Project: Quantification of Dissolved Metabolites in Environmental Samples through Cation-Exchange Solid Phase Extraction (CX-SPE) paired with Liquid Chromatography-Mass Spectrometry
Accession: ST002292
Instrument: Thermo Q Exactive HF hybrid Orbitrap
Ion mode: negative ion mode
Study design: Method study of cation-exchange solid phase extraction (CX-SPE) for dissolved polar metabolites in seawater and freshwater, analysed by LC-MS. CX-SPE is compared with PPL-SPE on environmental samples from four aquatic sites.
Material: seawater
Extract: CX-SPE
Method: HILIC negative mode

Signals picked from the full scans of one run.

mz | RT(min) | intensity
139.050 | 20.85 | 1.7e5
110.024 | 20.85 | 1.5e5
164.082 | 20.85 | 1.4e5
188.057 | 20.85 | 1.3e5
205.073 | 20.85 | 1.3e5
160.062 | 20.85 | 1.3e5
158.046 | 20.85 | 1.2e5
119.060 | 20.85 | 1.2e5
112.039 | 20.85 | 1.2e5
159.030 | 20.85 | 1.2e5
174.078 | 20.85 | 1.1e5
101.035 | 20.85 | 9.9e4
169.051 | 20.85 | 9.5e4
232.084 | 20.85 | 9.2e4
219.089 | 20.85 | 8.8e4
203.057 | 20.85 | 8.3e4
143.035 | 20.85 | 7.9e4
189.041 | 20.85 | 7.8e4
243.100 | 20.85 | 7.7e4
185.046 | 20.85 | 7.6e4
116.034 | 20.85 | 7.3e4
217.073 | 20.85 | 7.3e4
182.057 | 20.85 | 7.3e4
240.089 | 20.85 | 7.1e4
229.084 | 20.85 | 6.9e4
230.068 | 20.85 | 6.9e4
156.041 | 20.85 | 6.3e4
93.045 | 20.85 | 6.3e4
61.027 | 20.85 | 6.0e4
218.105 | 20.85 | 5.3e4
271.095 | 20.85 | 4.7e4
215.068 | 20.85 | 4.6e4
189.078 | 20.86 | 3.2e5
119.024 | 20.86 | 2.9e5
187.062 | 20.86 | 2.8e5
161.046 | 20.86 | 2.6e5
166.062 | 20.86 | 2.3e5
173.046 | 20.86 | 2.2e5
96.008 | 20.86 | 1.9e5
120.019 | 20.86 | 1.7e5
94.004 | 20.86 | 1.6e5
108.056 | 20.86 | 1.6e5
117.020 | 20.86 | 1.5e5
228.089 | 20.86 | 1.3e5
154.061 | 20.86 | 1.1e5
180.077 | 20.86 | 9.5e4
149.035 | 20.86 | 9.1e4
205.486 | 20.86 | 8.8e4
199.073 | 20.86 | 7.7e4
207.088 | 20.86 | 7.2e4
226.073 | 20.86 | 7.2e4
139.937 | 20.86 | 4.6e4
158.055 | 20.86 | 4.5e4
158.016 | 20.86 | 4.4e4
99.008 | 20.86 | 4.3e4
195.088 | 20.86 | 4.3e4
103.029 | 20.86 | 4.2e4
149.046 | 20.88 | 3.1e5
190.073 | 20.88 | 2.4e5
133.040 | 20.88 | 2.3e5
94.029 | 20.88 | 2.1e5
216.089 | 20.88 | 1.9e5
178.062 | 20.88 | 1.7e5
123.019 | 20.88 | 1.6e5
98.035 | 20.88 | 1.6e5
193.073 | 20.88 | 1.4e5
210.078 | 20.88 | 1.2e5
191.093 | 20.88 | 1.1e5
135.067 | 20.88 | 1.0e5
200.094 | 20.88 | 9.4e4
165.041 | 20.88 | 8.7e4
172.051 | 20.88 | 8.1e4
241.085 | 20.88 | 7.5e4
234.100 | 20.88 | 7.0e4
192.077 | 20.88 | 6.2e4
124.039 | 20.88 | 4.7e4
221.068 | 20.88 | 4.4e4
124.059 | 20.88 | 4.3e4
257.116 | 20.88 | 4.3e4
202.062 | 20.88 | 4.2e4
117.045 | 20.90 | 7.1e4
156.943 | 20.90 | 6.4e4
217.084 | 20.90 | 4.2e4
187.073 | 20.90 | 4.1e4
123.019 | 20.96 | 1.6e5
440.861 | 20.96 | 1.1e5
137.046 | 20.96 | 1.1e5
112.998 | 20.96 | 5.8e4
223.073 | 20.96 | 4.6e4
112.014 | 20.96 | 4.4e4
198.078 | 20.98 | 2.0e5
161.083 | 20.98 | 1.1e5
147.056 | 20.98 | 7.8e4
218.068 | 20.98 | 6.9e4
146.072 | 20.99 | 2.1e5
89.013 | 20.99 | 1.9e5
92.049 | 20.99 | 1.7e5
200.057 | 20.99 | 1.0e5
129.055 | 20.99 | 8.4e4
107.060 | 20.99 | 4.7e4
164.046 | 21.01 | 2.1e5
101.023 | 21.01 | 1.2e5
61.027 | 21.01 | 6.9e4
61.017 | 21.01 | 6.4e4
171.102 | 21.01 | 5.1e4
96.019 | 21.01 | 4.8e4
238.109 | 21.01 | 4.1e4
191.057 | 21.03 | 1.6e5
268.925 | 21.03 | 1.4e5
225.089 | 21.03 | 1.1e5
128.034 | 21.03 | 9.4e4
115.029 | 21.03 | 8.9e4
181.073 | 21.03 | 5.4e4
160.070 | 21.03 | 5.3e4
126.066 | 21.03 | 4.8e4
227.069 | 21.03 | 4.8e4
190.081 | 21.03 | 4.4e4
61.002 | 21.04 | 2.7e5
135.055 | 21.04 | 2.0e5
173.083 | 21.04 | 1.8e5
174.067 | 21.04 | 1.5e5
185.083 | 21.04 | 1.3e5
142.040 | 21.04 | 1.1e5
151.062 | 21.04 | 1.1e5
156.056 | 21.04 | 1.1e5
147.030 | 21.04 | 1.1e5
183.067 | 21.04 | 1.1e5
196.062 | 21.04 | 1.0e5
177.041 | 21.04 | 9.5e4
149.054 | 21.04 | 9.3e4
176.057 | 21.04 | 9.0e4
126.030 | 21.04 | 8.8e4
132.019 | 21.04 | 8.5e4
255.100 | 21.04 | 8.2e4
220.084 | 21.04 | 6.8e4
127.014 | 21.04 | 6.3e4
132.039 | 21.04 | 5.5e4
136.014 | 21.04 | 4.9e4
202.073 | 21.06 | 3.0e5
61.996 | 21.06 | 2.9e5
146.035 | 21.06 | 2.2e5
179.057 | 21.06 | 1.6e5
129.030 | 21.06 | 1.2e5
135.019 | 21.06 | 1.1e5
147.019 | 21.06 | 1.0e5
204.089 | 21.06 | 1.0e5
199.062 | 21.06 | 9.9e4
87.019 | 21.06 | 8.8e4
167.046 | 21.06 | 6.2e4
281.249 | 21.06 | 6.1e4
253.085 | 21.06 | 5.8e4
224.094 | 21.06 | 5.7e4
148.062 | 21.06 | 5.7e4
244.084 | 21.06 | 5.4e4
110.071 | 21.06 | 5.3e4
262.908 | 21.06 | 5.2e4
119.048 | 21.06 | 4.9e4
256.085 | 21.06 | 4.6e4
93.019 | 21.06 | 4.4e4
201.089 | 21.06 | 4.2e4
148.070 | 21.06 | 4.1e4
370.864 | 21.08 | 8.5e4
84.990 | 21.08 | 7.0e4
188.046 | 21.08 | 4.4e4
109.941 | 21.09 | 6.3e4
400.868 | 21.11 | 1.9e5
244.906 | 21.11 | 1.1e5
168.077 | 21.11 | 7.8e4
123.038 | 21.11 | 5.4e4
232.925 | 21.12 | 1.0e5
132.867 | 21.12 | 9.9e4
212.132 | 21.12 | 6.8e4
134.864 | 21.12 | 6.3e4
96.969 | 21.14 | 1.5e5
114.935 | 21.14 | 9.8e4
61.017 | 21.16 | 9.1e4
178.073 | 21.16 | 5.1e4
227.105 | 21.16 | 4.6e4
100.039 | 21.17 | 2.0e5
184.062 | 21.17 | 1.4e5
104.024 | 21.17 | 1.2e5
158.035 | 21.17 | 9.7e4
117.020 | 21.17 | 8.7e4
121.059 | 21.17 | 5.6e4
142.061 | 21.17 | 4.4e4
165.077 | 21.19 | 1.3e5
155.045 | 21.19 | 9.0e4
230.105 | 21.19 | 8.4e4
168.041 | 21.19 | 8.0e4
122.071 | 21.19 | 7.0e4
153.030 | 21.19 | 6.8e4
112.051 | 21.19 | 5.7e4
180.041 | 21.19 | 4.9e4
123.067 | 21.19 | 4.5e4
61.009 | 21.19 | 4.4e4
145.040 | 21.19 | 4.3e4
186.067 | 21.19 | 4.3e4
103.029 | 21.19 | 4.1e4
140.046 | 21.21 | 2.2e5
114.019 | 21.21 | 1.9e5
